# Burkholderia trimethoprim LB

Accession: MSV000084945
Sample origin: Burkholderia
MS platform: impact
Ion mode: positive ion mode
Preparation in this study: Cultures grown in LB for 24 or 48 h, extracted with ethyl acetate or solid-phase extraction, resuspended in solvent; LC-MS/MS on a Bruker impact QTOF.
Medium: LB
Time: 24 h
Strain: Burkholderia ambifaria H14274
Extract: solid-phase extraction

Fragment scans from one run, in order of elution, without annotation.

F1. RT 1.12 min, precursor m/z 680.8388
70.0652|49
110.0710|55
210.0790|84
217.1179|220
244.1297|62
266.1240|87
314.1707|552
315.1738|100
363.1786|107
419.7191|52
576.3003|999
576.8017|674
577.3031|199
577.8065|48

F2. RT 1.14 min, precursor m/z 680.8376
210.0789|95
217.1187|267
235.1183|54
244.1285|80
266.1251|101
314.1707|623
315.1730|111
363.1769|97
576.3002|999
576.8009|668
577.3043|227
577.8044|61
678.3196|65
679.3230|67

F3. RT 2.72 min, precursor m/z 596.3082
70.0649|127
86.0595|34
131.0809|41
215.1376|999
216.1404|111
314.1699|48
334.2077|51
455.2126|312
456.2147|63

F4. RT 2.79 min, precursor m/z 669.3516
70.0650|47
110.0706|64
155.0915|50
212.1027|43
229.1538|65
235.1182|78
244.1279|46
266.1230|103
278.1486|64
296.1591|66
315.1521|44
363.1755|88
500.2692|96
669.3478|999

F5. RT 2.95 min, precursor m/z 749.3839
217.1329|54
226.1536|26
244.1644|363
245.1262|46
245.1667|44
247.1751|72
261.0893|52
334.2076|64
465.2293|57
488.2880|87
737.4012|999
738.4045|364
739.4066|89

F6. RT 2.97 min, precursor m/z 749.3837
217.1326|104
226.1539|50
244.1644|426
245.1283|55
245.1669|60
247.1768|73
261.0891|73
334.2075|68
358.1411|44
465.2288|44
488.2866|104
737.4011|999
738.4043|363
739.4061|99

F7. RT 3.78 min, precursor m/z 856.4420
155.0803|114
186.1227|179
214.1187|66
247.1276|54
256.1287|67
284.1230|981
285.1272|131
369.2117|261
397.2071|490
398.2109|97
468.2796|57
496.2755|128
643.3261|125
856.4368|999

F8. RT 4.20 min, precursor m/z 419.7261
70.0650|490
120.0801|49
127.0862|45
133.0606|42
155.0813|235
183.1487|146
213.0861|89
217.1328|153
230.1125|999
231.1150|94
245.1281|106
252.1332|45
337.2227|76
365.2173|129

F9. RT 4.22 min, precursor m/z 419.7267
70.0650|528
86.0961|48
127.0861|63
133.0602|57
155.0807|290
183.1486|141
213.0868|109
217.1326|170
230.1126|999
231.1154|101
245.1278|93
252.1325|47
337.2226|77
365.2171|132

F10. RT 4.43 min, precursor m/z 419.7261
70.0649|469
127.0859|60
133.0603|47
155.0805|263
183.1482|124
213.0858|95
217.1324|159
230.1124|999
231.1151|106
240.1698|45
245.1273|107
252.1331|47
337.2217|87
365.2164|154

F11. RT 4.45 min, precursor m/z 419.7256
70.0650|479
127.0860|66
133.0603|52
155.0806|257
183.1484|130
213.0860|94
217.1323|175
230.1122|999
231.1152|100
245.1274|103
252.1331|48
337.2220|86
365.2163|161
399.2007|38

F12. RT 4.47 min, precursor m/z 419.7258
70.0650|461
120.0801|44
127.0862|56
133.0603|48
155.0807|260
183.1481|127
213.0861|92
217.1324|162
230.1123|999
231.1155|98
245.1275|98
252.1329|50
337.2221|92
365.2169|151

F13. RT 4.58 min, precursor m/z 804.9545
70.0652|43
127.0856|45
155.0809|150
229.1535|999
230.1566|112
302.1496|94
308.1959|49
376.2221|60
409.2428|29
527.2813|33
530.2958|869
531.2990|283
532.3027|60
638.3495|35

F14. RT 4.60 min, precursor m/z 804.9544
70.0651|32
127.0863|36
155.0807|135
228.1327|28
229.1534|999
230.1562|116
302.1486|91
308.1961|59
376.2220|67
399.2019|30
530.2955|911
531.2989|271
532.3021|56
638.3496|38

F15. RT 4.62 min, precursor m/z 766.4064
155.0805|168
229.1535|999
230.1126|62
230.1572|124
275.1857|77
302.1497|81
337.2215|84
362.2178|63
365.2171|92
376.2217|57
530.2957|776
531.2990|246
594.3239|76
766.4128|183

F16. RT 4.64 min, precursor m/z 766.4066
127.0862|58
155.0810|181
229.1534|999
230.1124|77
230.1573|135
244.1283|65
275.1856|68
302.1490|85
337.2220|94
365.2169|98
530.2956|816
531.2986|245
594.3226|72
766.4143|195

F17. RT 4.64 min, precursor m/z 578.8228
70.0651|172
120.0805|49
127.0857|145
155.0808|321
217.1326|98
229.1536|999
230.1568|124
245.1276|56
286.1749|137
302.1477|49
383.2275|216
384.2308|51
530.2950|394
531.2971|119

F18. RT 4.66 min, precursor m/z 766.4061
127.0858|53
155.0804|161
229.1533|999
230.1124|71
230.1569|126
244.1287|50
302.1487|87
337.2223|80
365.2168|91
376.2216|50
530.2952|803
531.2990|256
594.3218|77
766.4136|81

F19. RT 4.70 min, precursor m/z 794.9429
70.0652|23
120.0802|26
127.0863|33
155.0806|136
229.1533|999
230.1566|125
274.1540|22
302.1489|92
303.1510|20
376.2219|66
399.2008|28
530.2949|663
531.2984|204
532.3010|35

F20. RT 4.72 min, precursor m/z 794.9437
70.0650|29
120.0804|29
127.0862|37
155.0808|139
229.1537|999
230.1568|130
274.1544|24
284.1384|17
302.1495|90
376.2216|63
399.2011|28
530.2959|572
531.2990|175
532.3032|30

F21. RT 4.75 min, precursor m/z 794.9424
70.0651|24
120.0804|32
127.0865|37
155.0810|125
229.1535|999
230.1569|123
274.1538|24
284.1386|19
302.1490|90
376.2218|65
399.2024|24
530.2957|639
531.2993|191
532.3021|37

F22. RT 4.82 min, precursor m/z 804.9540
70.0651|32
120.0801|39
127.0862|48
155.0804|152
229.1537|999
230.1566|117
302.1490|80
308.1946|41
376.2216|64
409.2446|29
530.2956|835
531.2994|244
532.3015|49
638.3482|34

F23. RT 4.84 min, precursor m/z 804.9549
70.0649|45
127.0861|44
155.0809|149
229.1538|999
230.1567|126
302.1492|90
308.1967|47
376.2234|57
399.2023|32
409.2452|28
530.2955|821
531.2985|261
532.2997|42
638.3486|36

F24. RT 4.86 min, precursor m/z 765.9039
70.0651|57
127.0861|55
155.0810|183
229.1538|999
230.1135|68
230.1569|116
244.1284|46
302.1490|93
337.2227|87
365.2177|96
376.2215|61
530.2961|724
531.2990|221
594.3240|55

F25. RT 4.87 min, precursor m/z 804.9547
70.0648|35
120.0806|31
127.0863|39
155.0810|155
229.1536|999
230.1571|131
302.1490|93
308.1954|47
376.2219|57
399.2000|30
530.2954|852
531.2993|270
532.3015|48
638.3484|33

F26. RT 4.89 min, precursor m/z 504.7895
70.0651|220
72.0810|37
101.0710|43
133.0606|47
197.1281|45
198.1234|35
213.0863|86
226.1178|173
230.1128|999
231.1155|118
325.1859|40
339.2018|60
468.2448|52
504.7889|34

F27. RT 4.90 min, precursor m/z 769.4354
70.0653|50
120.0803|39
127.0856|56
155.0804|176
229.1533|999
230.1120|65
230.1571|176
302.1489|81
365.2175|40
376.2213|58
530.2953|657
531.2986|312
532.3019|69
680.3962|43

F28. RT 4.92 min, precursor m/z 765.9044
70.0650|54
127.0862|49
155.0809|176
229.1535|999
230.1123|76
230.1572|109
302.1489|86
337.2228|87
365.2175|104
376.2226|63
530.2957|778
531.2992|237
532.3031|46
594.3234|68

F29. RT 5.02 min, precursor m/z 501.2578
70.0650|348
120.0804|45
133.0602|49
136.0750|60
155.0809|125
183.1485|83
213.0859|110
217.1327|44
230.1125|999
231.1153|102
233.1281|56
252.1340|38
261.1226|49
337.2224|43

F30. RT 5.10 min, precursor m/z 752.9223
70.0651|167
197.1277|144
215.1384|999
216.1418|135
226.1175|180
229.1535|159
296.1966|175
316.1860|143
340.1620|314
360.1917|401
453.2458|172
653.3597|526
654.3604|175
752.9197|460

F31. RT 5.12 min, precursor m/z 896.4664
229.1540|144
230.1126|53
261.1226|66
286.1749|54
337.2227|75
365.2167|111
383.2279|461
384.2305|97
530.2968|51
594.3244|130
790.4108|999
791.4138|478
792.4172|118
893.4653|71

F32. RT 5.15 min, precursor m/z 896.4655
229.1542|135
230.1130|62
261.1231|71
286.1752|59
337.2225|61
365.2182|103
383.2283|481
384.2314|87
408.1913|52
530.2986|59
594.3236|121
790.4107|999
791.4136|492
792.4140|133

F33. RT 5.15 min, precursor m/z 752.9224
70.0654|150
197.1275|101
215.1382|999
216.1413|104
226.1186|177
263.1384|148
296.1956|192
316.1856|136
340.1613|239
360.1911|603
453.2455|162
653.3584|461
654.3630|164
752.9195|446

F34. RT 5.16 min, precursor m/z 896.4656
229.1532|136
230.1138|50
233.1287|52
261.1221|73
286.1752|62
337.2221|54
365.2173|88
383.2281|457
384.2314|101
530.2961|57
594.3242|130
790.4114|999
791.4139|464
792.4169|119

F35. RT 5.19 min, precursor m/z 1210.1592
594.3226|48
595.3266|20
790.4083|13
852.4803|27
1001.5059|999
1002.5095|594
1003.5108|185
1004.5140|40

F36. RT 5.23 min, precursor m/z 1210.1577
594.3236|45
790.4087|39
791.4149|22
852.4802|28
1001.5048|999
1002.5088|594
1003.5101|182
1004.5146|44

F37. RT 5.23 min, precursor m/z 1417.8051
790.4102|9
852.4798|21
853.4814|7
1001.5054|9
1002.5109|6
1417.7999|999

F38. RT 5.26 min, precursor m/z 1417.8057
790.4130|8
852.4832|20
853.4830|7
1417.8010|999

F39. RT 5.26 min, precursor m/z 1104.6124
229.1545|87
324.2267|31
383.2276|151
530.2969|27
552.3744|934
553.3781|271
554.3810|40
695.3707|54
772.3997|35
790.4110|874
791.4146|376
792.4172|85
852.4805|28
1102.5526|999

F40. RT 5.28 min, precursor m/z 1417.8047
790.4100|14
852.4821|21
1001.5075|7
1417.8019|999

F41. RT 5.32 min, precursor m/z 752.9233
70.0651|145
215.1385|999
216.1417|123
226.1179|175
296.1964|94
316.1858|123
340.1608|351
360.1911|215
425.2504|89
453.2452|236
638.3492|91
653.3599|573
654.3638|204
752.9193|346

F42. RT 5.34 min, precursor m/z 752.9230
70.0652|130
215.1382|999
216.1416|105
226.1182|182
296.1967|73
316.1865|131
340.1612|316
360.1913|220
425.2501|81
453.2450|213
638.3502|76
653.3604|550
654.3627|206
752.9192|349

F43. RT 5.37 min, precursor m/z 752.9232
70.0650|146
215.1382|999
216.1412|108
226.1177|169
296.1957|124
316.1862|129
340.1605|307
360.1905|312
425.2498|73
453.2447|186
638.3500|73
653.3597|641
654.3628|235
752.9189|407

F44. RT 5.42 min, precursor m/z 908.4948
197.1288|47
229.1540|193
261.1234|61
286.1755|57
344.1806|45
383.2284|433
384.2312|78
552.3746|82
583.3240|47
682.3917|132
683.3961|48
790.4102|999
791.4144|454
792.4175|125

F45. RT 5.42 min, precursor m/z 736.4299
70.0648|75
211.1431|39
213.1228|999
214.1249|123
217.1322|43
229.1544|102
736.4255|88

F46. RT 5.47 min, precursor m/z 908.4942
197.1265|43
213.1220|47
229.1545|201
261.1233|65
286.1760|47
344.1806|46
383.2281|353
384.2303|75
552.3729|178
553.3787|56
682.3921|125
790.4108|999
791.4120|488
792.4171|152

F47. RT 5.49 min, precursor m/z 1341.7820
229.1539|15
383.2282|90
384.2302|15
530.2968|13
552.3744|35
553.3782|11
790.4109|999
791.4143|443
792.4176|103
793.4233|11
1341.7788|26

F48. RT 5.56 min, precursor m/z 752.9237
70.0650|111
197.1275|173
215.1380|749
226.1174|115
229.1547|96
263.1382|162
296.1966|383
340.1608|141
360.1907|999
361.1941|107
395.2637|114
653.3592|423
654.3620|151
752.9197|405

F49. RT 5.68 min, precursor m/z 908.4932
197.1276|47
213.1219|79
229.1540|156
233.1275|41
261.1234|59
286.1753|45
344.1838|36
383.2278|448
384.2316|81
682.3903|126
683.3925|50
790.4104|999
791.4143|466
792.4162|114

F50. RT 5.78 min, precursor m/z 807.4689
70.0650|138
211.1428|76
215.1380|999
216.1407|107
227.1033|63
229.1516|72
230.1131|83
244.1271|85
316.1853|101
700.3958|77
762.4453|94
763.4501|52
807.4623|549

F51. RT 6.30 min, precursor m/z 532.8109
70.0653|444
86.0966|39
115.0872|36
116.0713|42
155.0811|49
183.1486|72
211.1431|110
226.1185|110
229.1540|999
230.1570|135
283.1400|94
310.2115|53
467.2636|64
532.8096|142

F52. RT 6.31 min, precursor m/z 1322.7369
397.2439|61
455.2649|35
496.3123|130
497.3170|38
583.3238|76
584.3287|24
593.3645|24
827.4286|293
828.4315|135
829.4341|28
926.4988|24
1078.6265|43
1079.6279|24
1322.7334|999

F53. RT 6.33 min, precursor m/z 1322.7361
397.2435|56
455.2652|25
496.3119|132
497.3149|32
583.3236|62
584.3260|21
593.3671|21
827.4274|305
828.4310|144
829.4340|27
926.4988|24
1078.6283|55
1079.6306|27
1322.7311|999

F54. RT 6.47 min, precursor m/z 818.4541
70.0652|174
183.1486|82
211.1435|74
213.0858|46
215.1391|43
229.1536|70
230.1129|999
231.1165|89
244.1272|47
245.1126|62
337.2220|92
365.2177|65
594.3241|57
818.4477|486

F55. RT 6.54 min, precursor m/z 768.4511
70.0653|146
116.0702|101
173.1277|92
183.1488|78
211.1442|151
215.1377|63
226.1190|162
229.1552|96
244.1284|88
245.1156|215
263.1382|216
326.2062|105
340.1604|191
768.4496|999

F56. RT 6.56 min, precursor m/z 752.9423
70.0653|115
72.0805|41
211.1442|57
215.1379|68
229.1550|75
230.1129|89
263.1387|347
264.1403|47
326.2077|59
360.1907|999
361.1942|207
362.1964|39
459.2572|52
752.9390|192

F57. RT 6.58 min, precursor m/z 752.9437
70.0648|76
72.0809|34
183.1492|31
195.1122|36
211.1437|31
215.1381|34
229.1548|50
263.1389|293
264.1421|42
326.2083|38
360.1913|999
361.1945|184
459.2603|46
752.9401|197

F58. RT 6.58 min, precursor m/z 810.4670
70.0655|53
200.1398|47
213.1226|30
215.1379|43
229.1534|31
263.1385|258
264.1425|33
301.2483|76
326.2052|33
360.1909|999
361.1944|231
362.1982|34
459.2585|42
810.4617|208

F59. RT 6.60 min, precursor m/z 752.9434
70.0654|75
72.0810|30
126.0542|28
183.1489|27
195.1117|26
211.1438|37
229.1547|28
263.1385|340
264.1429|48
360.1912|999
361.1949|205
362.1982|33
459.2593|39
752.9400|132

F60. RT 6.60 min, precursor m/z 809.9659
70.0654|37
195.1120|24
200.1393|38
215.1390|25
228.1342|24
229.1542|27
263.1386|205
264.1418|30
301.2484|64
360.1911|999
361.1943|202
362.1967|25
459.2607|44
809.9601|199

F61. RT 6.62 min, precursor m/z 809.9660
70.0653|37
195.1130|20
197.1288|19
200.1394|45
228.1338|27
263.1385|240
264.1418|33
301.2476|29
308.1959|20
360.1911|999
361.1943|205
362.1972|27
459.2606|34
809.9614|150

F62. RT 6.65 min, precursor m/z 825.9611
70.0651|130
199.1067|142
227.1025|339
229.1184|118
230.1140|192
296.1974|154
331.1603|139
344.1807|999
345.1844|143
583.3246|207
711.4017|121
725.4183|486
726.4221|185
825.9570|821

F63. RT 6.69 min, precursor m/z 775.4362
70.0654|96
197.1276|110
199.1071|131
227.1020|349
229.1173|115
296.1963|172
344.1805|999
345.1839|155
395.2645|89
525.3028|101
583.3222|178
624.3699|537
625.3727|201
775.4311|507

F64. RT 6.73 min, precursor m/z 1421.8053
344.1812|15
397.2458|22
496.3127|60
497.3155|19
583.3232|33
593.3636|15
926.4952|174
927.4974|77
928.4979|20
950.5703|20
1025.5640|15
1078.6257|40
1079.6271|25
1421.8000|999

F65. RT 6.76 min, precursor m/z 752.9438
70.0654|50
72.0811|22
126.0547|18
195.1129|20
197.1281|17
211.1438|20
263.1385|276
264.1412|42
308.1963|21
360.1910|999
361.1942|215
362.1964|28
459.2593|35
752.9403|112

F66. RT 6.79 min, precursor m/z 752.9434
70.0652|47
72.0808|23
126.0550|22
195.1121|23
197.1280|16
211.1438|22
263.1382|273
264.1416|43
308.1969|18
360.1910|999
361.1943|218
362.1968|28
459.2599|38
752.9406|105

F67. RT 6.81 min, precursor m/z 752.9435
70.0652|51
72.0812|22
126.0545|19
195.1125|23
197.1282|17
211.1441|21
263.1386|280
264.1419|44
308.1958|19
360.1912|999
361.1945|219
362.1971|28
459.2598|37
752.9399|109

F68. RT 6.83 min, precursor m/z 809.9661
70.0654|32
72.0807|18
195.1125|16
200.1391|36
228.1339|22
263.1385|229
264.1422|33
308.1964|19
360.1910|999
361.1945|213
362.1973|28
459.2592|34
638.3493|20
809.9616|117

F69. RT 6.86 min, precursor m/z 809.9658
70.0652|29
195.1123|17
197.1277|16
200.1391|34
228.1334|26
263.1383|234
264.1414|32
308.1961|17
360.1907|999
361.1942|217
362.1968|25
459.2593|33
638.3514|17
809.9606|128

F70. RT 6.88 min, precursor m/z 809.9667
70.0652|32
72.0810|21
195.1125|20
200.1395|36
228.1345|25
263.1389|227
264.1425|35
308.1972|20
360.1913|999
361.1946|210
362.1977|22
459.2605|37
638.3501|20
809.9622|118

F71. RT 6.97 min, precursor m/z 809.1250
70.0652|92
186.1231|52
197.1280|40
200.1380|44
230.1146|69
245.1129|551
246.1164|68
263.1388|231
360.1916|999
361.1946|195
566.3314|43
583.3212|55
807.4473|112
809.1214|311

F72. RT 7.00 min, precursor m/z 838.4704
70.0655|80
226.1194|56
229.1539|186
245.1128|999
246.1156|131
340.1615|55
583.3226|87
653.3610|89
821.4205|101
822.4238|68
827.4274|78
836.4628|165
836.9619|214
838.4631|479

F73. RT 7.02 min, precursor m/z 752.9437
70.0652|56
72.0809|25
126.0545|31
195.1128|27
211.1443|35
229.1538|35
263.1386|305
264.1418|59
360.1916|999
361.1942|210
362.1974|23
459.2602|40
751.4310|30
752.9388|184

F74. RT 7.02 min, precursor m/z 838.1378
70.0654|84
226.1185|51
229.1540|148
245.1127|999
246.1155|109
342.1819|68
453.2478|60
455.2658|57
583.3224|106
653.3633|87
821.4186|57
827.4264|89
836.4637|131
838.1323|532

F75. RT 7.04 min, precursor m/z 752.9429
70.0651|87
72.0812|42
126.0556|25
195.1124|33
211.1448|30
229.1548|46
263.1391|330
264.1424|57
308.1964|25
360.1917|999
361.1953|211
362.1974|37
459.2613|35
752.9380|174

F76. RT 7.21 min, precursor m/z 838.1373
70.0648|80
226.1190|45
229.1547|122
245.1124|999
246.1155|95
340.1604|63
342.1814|72
344.1803|49
453.2457|73
455.2653|57
583.3227|95
653.3599|103
827.4239|50
838.1315|565

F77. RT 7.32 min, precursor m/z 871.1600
70.0654|103
199.1072|117
226.1183|102
227.1019|349
229.1184|93
340.1608|113
342.1810|99
344.1810|999
345.1851|153
453.2432|105
583.3232|142
653.3604|175
842.9813|82
871.1543|992

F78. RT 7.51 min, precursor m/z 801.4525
70.0650|76
72.0811|35
197.1273|38
229.1542|37
245.1120|130
263.1394|244
360.1918|999
361.1944|225
459.2601|38
696.3980|90
696.8997|70
697.4026|38
799.4539|75
801.4478|150

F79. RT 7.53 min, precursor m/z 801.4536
70.0653|65
245.1131|123
263.1383|232
308.1949|35
360.1913|999
361.1949|180
459.2613|40
696.3960|95
696.9009|77
697.3993|34
799.1216|44
799.4512|54
799.7919|54
801.4484|147

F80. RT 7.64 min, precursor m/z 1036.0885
227.1011|112
245.1128|882
246.1153|129
342.1818|61
344.1816|602
345.1848|106
455.2631|64
583.3249|195
638.3520|80
827.4291|137
828.4337|69
926.4978|103
1032.6061|114
1036.0820|999

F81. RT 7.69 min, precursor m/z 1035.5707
245.1126|999
246.1167|112
342.1805|61
344.1807|177
373.1708|58
409.2455|48
455.2664|50
583.3239|175
638.3495|76
827.4280|184
828.4327|70
930.5199|52
1032.6084|98
1035.5691|932

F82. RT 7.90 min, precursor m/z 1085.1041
227.1020|116
344.1815|872
345.1848|163
409.2426|48
472.2409|68
583.3247|131
638.3481|67
926.4952|209
927.4986|91
979.5504|58
980.5552|48
1032.6053|95
1083.5479|195
1085.1022|999

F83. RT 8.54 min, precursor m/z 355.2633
95.0859|102
105.0697|174
107.0862|123
109.1014|100
119.0859|201
133.1010|161
145.1008|185
147.1165|145
158.0922|118
159.1174|139
185.1336|91
199.1475|101
213.1635|101
355.2628|999

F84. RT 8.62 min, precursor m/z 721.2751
162.0549|348
335.1024|999
336.1058|207
409.1622|34

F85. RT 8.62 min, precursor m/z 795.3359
70.0657|30
245.1123|130
246.1171|35
409.1621|999
410.1654|223
555.2437|34

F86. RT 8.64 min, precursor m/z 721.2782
162.0550|366
163.0584|33
335.1026|999
336.1056|228
409.1633|38

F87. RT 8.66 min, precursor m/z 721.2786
162.0550|357
163.0581|25
335.1026|999
336.1063|206
337.1089|30
409.1604|29

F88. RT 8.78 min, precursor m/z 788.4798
278.1516|999
279.1552|163
280.1589|14
296.1627|34
533.3130|140
534.3162|40

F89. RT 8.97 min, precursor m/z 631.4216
70.0664|26
210.0134|116
212.0115|37
238.0083|42
256.1696|999
257.1725|172
344.1840|33
513.2840|26

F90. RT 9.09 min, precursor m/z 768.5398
229.1536|14
295.0316|16
376.2592|999
377.2628|229
378.2654|25
393.2857|332
394.2871|100
395.2316|25
398.2411|585
582.8583|19

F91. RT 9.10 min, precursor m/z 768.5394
229.1544|20
295.0297|15
376.2593|999
377.2628|236
378.2643|24
393.2854|352
394.2860|107
395.2339|28
398.2411|559
582.8566|34
583.3589|16
